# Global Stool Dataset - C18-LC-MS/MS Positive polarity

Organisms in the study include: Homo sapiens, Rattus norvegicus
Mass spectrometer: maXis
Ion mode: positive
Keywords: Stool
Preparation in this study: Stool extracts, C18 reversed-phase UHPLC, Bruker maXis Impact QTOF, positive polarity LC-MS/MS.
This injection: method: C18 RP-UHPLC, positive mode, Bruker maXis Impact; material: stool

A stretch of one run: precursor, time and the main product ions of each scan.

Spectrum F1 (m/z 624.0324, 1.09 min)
mz,intensity
331.9546,2
373.9604,2
393.9714,3
413.9762,2
415.9709,2
455.9875,3
475.9913,4
477.9884,5
540.0059,18
558.0155,5
622.0284,100
624.0342,3

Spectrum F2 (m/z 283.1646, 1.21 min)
mz,intensity
96.0460,19
118.0738,18
120.0782,33
124.0431,20
133.1102,18
136.0354,27
136.1120,26
146.0630,18
162.0930,29
164.0718,31
165.0551,67
173.0844,20
181.0988,21
183.1114,100
183.1386,18
186.1103,18
201.1321,19
210.1041,19

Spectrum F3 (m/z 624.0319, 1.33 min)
mz,intensity
331.9508,2
351.9588,2
393.9707,4
413.9806,3
415.9712,2
455.9851,4
475.9929,4
477.9871,6
540.0048,14
541.0096,2
558.0151,6
622.0285,100
624.0303,4

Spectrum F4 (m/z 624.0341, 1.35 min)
mz,intensity
393.9687,4
413.9763,4
455.9865,4
475.9940,6
477.9860,7
540.0036,15
541.0078,2
558.0173,5
622.0287,100
624.0320,4

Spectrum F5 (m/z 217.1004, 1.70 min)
mz,intensity
92.0462,5
103.0537,5
105.9533,6
108.9574,6
112.0793,5
113.9664,10
115.0562,5
117.9369,6
123.0708,7
130.0901,6
133.0839,5
143.0735,21
144.0806,100
145.0818,12
154.0825,5
154.9275,6
155.0586,6
168.9223,7

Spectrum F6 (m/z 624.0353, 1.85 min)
mz,intensity
331.9510,2
393.9695,5
413.9739,2
415.9730,2
455.9836,3
475.9932,2
477.9881,6
540.0052,14
558.0153,4
622.0299,100
624.0345,3

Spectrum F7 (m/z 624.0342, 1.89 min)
mz,intensity
331.9515,3
351.9601,2
393.9689,5
413.9746,2
415.9720,3
455.9889,4
475.9917,3
477.9866,6
540.0037,16
558.0164,4
622.0295,100
624.0333,3

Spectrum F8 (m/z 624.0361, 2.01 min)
mz,intensity
393.9708,6
413.9740,2
415.9707,3
455.9865,2
475.9884,3
477.9885,7
540.0054,14
558.0122,5
622.0287,100
624.0338,2

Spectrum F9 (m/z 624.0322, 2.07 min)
mz,intensity
289.9425,3
331.9535,3
351.9618,3
393.9664,4
413.9773,3
415.9686,3
455.9858,4
475.9930,4
477.9868,9
540.0042,16
541.0087,2
558.0151,6
622.0289,100
624.0355,4

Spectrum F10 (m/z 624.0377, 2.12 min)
mz,intensity
393.9712,5
415.9717,4
455.9856,4
475.9934,6
477.9889,5
540.0043,16
558.0163,7
622.0295,100
624.0342,3

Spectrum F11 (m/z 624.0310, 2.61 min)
mz,intensity
289.9447,2
351.9572,2
393.9702,4
413.9757,4
455.9885,3
475.9915,4
477.9869,8
540.0051,17
541.0168,2
558.0168,5
622.0292,100
624.0309,3

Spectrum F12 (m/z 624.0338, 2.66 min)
mz,intensity
331.9524,2
351.9594,2
393.9706,4
413.9737,4
415.9711,4
455.9864,3
475.9925,4
477.9895,6
478.9888,2
540.0057,16
558.0152,6
622.0281,100
624.0299,4

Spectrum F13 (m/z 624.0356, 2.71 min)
mz,intensity
289.9419,2
351.9588,3
393.9699,4
413.9752,4
415.9716,3
455.9868,4
475.9899,4
477.9862,7
540.0058,18
541.0093,3
558.0162,6
622.0301,100
624.0331,3

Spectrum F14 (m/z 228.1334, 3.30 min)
mz,intensity
45.9011,4
66.8845,4
110.0738,4
130.0664,4
144.0019,4
153.0590,9
154.0641,35
157.0451,4
170.9820,5
179.0650,7
179.8241,4
180.0649,5
181.0750,100
182.0779,18
199.0854,47
200.0893,10
200.1238,4
201.0854,4

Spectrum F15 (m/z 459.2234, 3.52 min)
mz,intensity
110.0737,21
113.0700,22
129.1046,21
136.0742,27
171.0761,19
206.0828,16
214.1603,16
215.1384,29
225.0883,36
226.0955,18
229.1181,17
247.1158,20
253.0852,24
265.1193,20
334.1632,18
441.2123,31
442.2180,18
459.2231,100

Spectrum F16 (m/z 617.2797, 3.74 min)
mz,intensity
102.0545,15
119.0838,19
129.1039,17
156.0704,15
159.1067,15
201.1218,23
217.0957,16
277.1327,16
297.1156,15
401.1758,15
410.1177,16
410.2101,16
440.2118,18
540.0138,35
571.2700,15
599.2725,40
600.2817,23
617.2814,100

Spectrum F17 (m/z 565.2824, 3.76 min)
mz,intensity
120.0797,17
133.0668,10
136.0472,10
136.0753,17
155.0750,11
172.1079,14
174.0774,10
200.1395,12
201.1236,15
213.0854,12
215.1383,12
228.1045,10
243.1459,10
244.0848,10
244.1276,10
331.2134,10
334.1637,12
565.2816,100

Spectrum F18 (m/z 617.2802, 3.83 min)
mz,intensity
129.1026,11
186.0833,9
199.0703,11
215.1411,16
258.1455,11
259.1433,9
297.1126,12
396.1893,10
414.1945,12
439.1941,11
473.2399,11
477.9884,9
571.2778,10
573.2791,10
599.2732,60
600.2682,20
601.2803,9
617.2815,100

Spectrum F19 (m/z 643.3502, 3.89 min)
mz,intensity
120.0794,5
130.0495,4
139.0379,4
169.0616,2
177.1104,4
182.1186,3
186.0941,3
199.0699,3
228.1073,3
272.1726,3
284.1152,3
292.1351,3
334.1153,3
378.2068,3
453.1865,4
482.1852,3
585.3228,3
643.3505,100

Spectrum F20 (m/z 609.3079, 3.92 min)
mz,intensity
156.0752,8
159.0887,8
180.0948,7
187.1090,10
197.1274,7
198.1239,8
200.1271,8
201.1223,8
213.1222,9
214.0787,7
215.1421,8
221.1225,8
231.0997,7
244.0886,9
258.1127,7
292.0912,12
372.1965,11
609.3060,100

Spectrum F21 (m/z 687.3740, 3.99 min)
mz,intensity
129.1017,3
136.0747,4
155.0819,2
201.1233,4
207.1112,4
213.1197,2
215.1055,2
215.1367,3
229.1172,2
298.1730,2
302.0400,2
335.1722,2
340.1781,2
456.2395,2
459.1924,3
685.2781,2
685.3275,2
687.3766,100

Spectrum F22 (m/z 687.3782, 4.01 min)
mz,intensity
129.1030,2
136.0764,2
147.1190,2
197.0905,2
215.1340,3
221.1071,3
240.1285,2
242.1511,2
243.1234,2
284.1710,3
285.1585,2
290.1390,2
303.1162,2
327.1711,3
432.1548,2
674.2525,3
685.3625,3
687.3762,100

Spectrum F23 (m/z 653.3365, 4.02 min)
mz,intensity
129.1049,2
136.0742,3
173.0873,2
187.1469,2
205.1011,2
211.1054,2
212.0979,2
215.1410,2
244.0976,2
245.1201,3
364.1711,2
365.1579,2
373.1813,2
385.0805,2
394.1549,2
463.1223,2
487.2392,2
653.3376,100

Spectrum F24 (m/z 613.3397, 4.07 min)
mz,intensity
129.1029,3
130.0901,3
136.0723,4
143.1241,3
173.0932,3
206.0791,3
212.1065,3
217.0787,3
229.1530,3
244.1284,3
279.1317,3
285.1605,3
292.0945,3
338.2090,3
346.1438,3
370.1746,3
611.3689,3
613.3407,100

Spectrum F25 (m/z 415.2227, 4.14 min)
mz,intensity
98.0963,26
107.0509,73
116.0717,33
120.0791,40
130.0867,27
136.0734,35
155.1149,26
159.0925,40
180.0987,42
200.1109,27
225.0910,100
229.0960,26
257.1272,28
267.1002,62
272.1765,61
284.2052,27
285.1153,53
340.1411,28

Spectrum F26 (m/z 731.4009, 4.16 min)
mz,intensity
109.0903,4
129.1003,6
136.0741,5
164.0697,8
187.0714,5
201.1241,6
204.1026,4
301.1193,6
312.1763,5
387.0637,4
389.1287,4
405.1472,5
448.1577,5
454.2410,5
488.1997,4
532.2949,5
728.3254,5
731.4001,100

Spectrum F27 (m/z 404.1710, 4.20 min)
mz,intensity
120.0823,12
121.0810,6
133.0663,7
149.0590,100
150.0615,12
151.0402,11
173.1290,8
177.0524,56
180.0998,11
193.0499,14
197.1111,7
205.0488,31
223.0987,6
238.1094,8
298.1071,7
313.1010,17
341.0972,11
404.1763,11

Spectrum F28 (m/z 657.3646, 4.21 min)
mz,intensity
115.0832,7
116.0705,7
129.1019,6
165.0608,6
175.1145,6
181.0604,6
182.0801,11
183.1501,7
217.1187,6
225.1304,6
226.1144,10
253.1057,6
277.1219,7
347.1646,10
396.2058,7
427.2650,6
527.2628,6
657.3677,100

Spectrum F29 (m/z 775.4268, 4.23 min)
mz,intensity
120.0812,3
187.1088,3
189.0977,2
227.1011,2
229.1134,3
245.0744,2
357.2100,2
358.1966,3
385.2432,2
429.1931,2
514.2019,2
515.1669,2
532.2291,2
561.2052,3
613.3319,2
773.3296,2
773.4586,2
775.4275,100

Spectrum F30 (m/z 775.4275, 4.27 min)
mz,intensity
110.0724,12
157.0960,13
159.0944,8
163.0551,9
175.1134,9
199.0791,8
200.1371,10
229.1078,8
241.0384,9
242.1475,8
445.2118,9
467.1387,8
476.2297,8
516.2431,9
541.2782,8
601.3259,8
614.2975,9
775.4277,100
